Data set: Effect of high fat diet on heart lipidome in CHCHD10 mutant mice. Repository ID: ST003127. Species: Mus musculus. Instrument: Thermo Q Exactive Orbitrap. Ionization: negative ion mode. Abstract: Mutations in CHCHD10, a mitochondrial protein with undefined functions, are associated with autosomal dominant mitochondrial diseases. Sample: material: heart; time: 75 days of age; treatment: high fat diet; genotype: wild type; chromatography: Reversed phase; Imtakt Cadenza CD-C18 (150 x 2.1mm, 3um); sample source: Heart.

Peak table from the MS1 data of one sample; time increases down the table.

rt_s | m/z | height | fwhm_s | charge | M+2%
1347 | 985.749 | 3.9e5 | 9 | 1 | 21
1347 | 1533.923 | 1.5e5 | 8 | 1 | 81
1347 | 1580.936 | 1.4e5 | 11 | 1 | 43
1347 | 723.626 | 9.6e4 | 9 | 1 | -
1347 | 696.642 | 7.2e4 | 7 | - | -
1348 | 706.636 | 4.3e5 | 12 | 1 | 13
1348 | 669.624 | 4.0e5 | 7 | 1 | -
1348 | 729.637 | 1.8e5 | 8 | 1 | -
1348 | 1585.935 | 1.2e5 | 8 | 1 | 43
1348 | 374.245 | 8.8e4 | 8 | - | -
1348 | 373.995 | 8.1e4 | 8 | 2 | -
1348 | 1145.799 | 7.5e4 | 6 | 2 | -
1349 | 712.647 | 7.0e5 | 8 | 1 | 13
1349 | 1011.764 | 6.2e5 | 11 | 1 | -
1349 | 1037.780 | 4.5e5 | 8 | 1 | 26
1349 | 1433.950 | 3.5e5 | 8 | 1 | 44
1349 | 379.269 | 3.4e5 | 28 | - | -
1349 | 747.480 | 2.5e5 | 8 | 2 | -
1349 | 1151.812 | 1.3e5 | 8 | 1 | 40
1349 | 265.148 | 1.3e5 | 38 | - | -
1349 | 960.806 | 1.1e5 | 6 | 1 | -
1349 | 1014.783 | 9.0e4 | 14 | 1 | -
1349 | 686.614 | 5.9e4 | 7 | - | -
1349 | 1029.774 | 5.9e4 | 8 | - | -
1349 | 717.714 | 5.5e4 | 14 | - | -
1349 | 1595.881 | 5.4e4 | 6 | 1 | -
1350 | 670.591 | 6.0e5 | 7 | 1 | 37
1350 | 1545.977 | 3.6e5 | 8 | 1 | 48
1350 | 763.604 | 1.9e5 | 8 | 1 | -
1350 | 1369.918 | 1.6e5 | 7 | 1 | 38
1350 | 748.607 | 1.1e5 | 7 | 1 | -
1350 | 377.273 | 6.5e4 | 82 | - | -
1350 | 817.651 | 6.1e4 | 6 | - | -
1350 | 818.653 | 6.1e4 | 5 | - | -
1350 | 1065.795 | 5.5e4 | 5 | - | -
1351 | 1493.944 | 5.3e5 | 5 | 1 | -
1351 | 1056.801 | 2.2e5 | 10 | 1 | 27
1351 | 760.763 | 9.8e4 | 15 | - | -
1351 | 974.823 | 6.7e4 | 5 | 1 | -
1352 | 1443.931 | 3.0e5 | 5 | 1 | -
1352 | 634.612 | 2.3e5 | 9 | 1 | -
1352 | 459.327 | 8.4e4 | 19 | 1 | -
1352 | 407.282 | 6.7e4 | 18 | - | -
1354 | 505.332 | 5.6e4 | 3 | - | -
1355 | 779.599 | 5.8e5 | 8 | 1 | 19
1355 | 735.479 | 1.9e5 | 9 | 2 | -
1355 | 759.760 | 1.8e5 | 13 | - | -
1355 | 1350.843 | 1.5e5 | 10 | - | -
1355 | 710.471 | 1.2e5 | 3 | - | -
1355 | 664.625 | 1.0e5 | 5 | - | -
1355 | 632.939 | 6.0e4 | 16 | - | -
1356 | 1447.721 | 6.0e5 | 12 | 2 | -
1356 | 1449.819 | 5.3e5 | 9 | 3 | -
1356 | 1485.912 | 1.9e5 | 12 | 1 | -
1356 | 710.973 | 1.7e5 | 6 | - | -
1356 | 361.873 | 1.3e5 | 9 | 2 | -
1357 | 362.245 | 7.0e5 | 10 | - | -
1357 | 361.994 | 6.9e5 | 10 | 2 | -
1357 | 1450.214 | 2.9e5 | 10 | - | -
1357 | 1447.559 | 2.9e5 | 8 | - | -
1357 | 362.120 | 2.0e5 | 10 | - | -
1357 | 1418.919 | 1.3e5 | 6 | - | -
1357 | 1390.883 | 1.1e5 | 10 | - | -
1358 | 1448.259 | 2.9e5 | 10 | - | -
1358 | 748.486 | 2.4e5 | 10 | 2 | -
1358 | 1165.990 | 1.9e5 | 181 | - | -
1358 | 665.622 | 1.1e5 | 8 | - | -
1359 | 1546.878 | 9.6e4 | 14 | 1 | -
1360 | 736.487 | 7.4e5 | 8 | 2 | -
1360 | 1265.983 | 4.0e5 | 471 | - | -
1360 | 1032.801 | 1.6e5 | 7 | 1 | -
1362 | 720.652 | 1.9e5 | 7 | 1 | -
1362 | 1118.698 | 1.3e5 | 5 | - | -
1363 | 1487.927 | 1.2e5 | 26 | - | -
1363 | 831.817 | 1.1e5 | 7 | - | -
1363 | 1430.961 | 1.1e5 | 7 | - | -
1363 | 726.661 | 7.5e4 | 5 | - | -
1364 | 849.469 | 1.9e5 | 13 | 1 | -
1364 | 1473.784 | 1.7e5 | 7 | - | -
1364 | 1040.800 | 1.6e5 | 9 | 1 | -
1364 | 698.613 | 1.4e5 | 10 | - | -
1364 | 683.638 | 1.2e5 | 6 | - | -
1364 | 1519.953 | 1.1e5 | 6 | 1 | -
1364 | 695.466 | 1.0e5 | 10 | - | -
1365 | 1461.980 | 3.8e5 | 9 | 1 | 54
1365 | 684.607 | 3.0e5 | 7 | 1 | 32
1365 | 648.626 | 2.7e5 | 7 | 1 | -
1365 | 749.492 | 1.3e5 | 10 | - | -
1365 | 368.498 | 6.6e4 | 7 | - | -
1365 | 636.879 | 5.9e4 | 17 | - | -
1366 | 652.625 | 2.5e5 | 7 | 1 | -
1366 | 678.640 | 1.2e5 | 9 | 1 | -
1366 | 219.015 | 1.0e5 | 238 | - | -
1367 | 1013.779 | 3.8e5 | 8 | 1 | 22
1367 | 233.154 | 9.3e4 | 10 | - | -
1367 | 1371.930 | 8.9e4 | 9 | - | -
1367 | 380.271 | 8.2e4 | 7 | - | -
1367 | 1550.003 | 7.5e4 | 10 | - | -
1367 | 474.286 | 6.5e4 | 28 | - | -
1369 | 294.179 | 9.2e4 | 138 | - | -
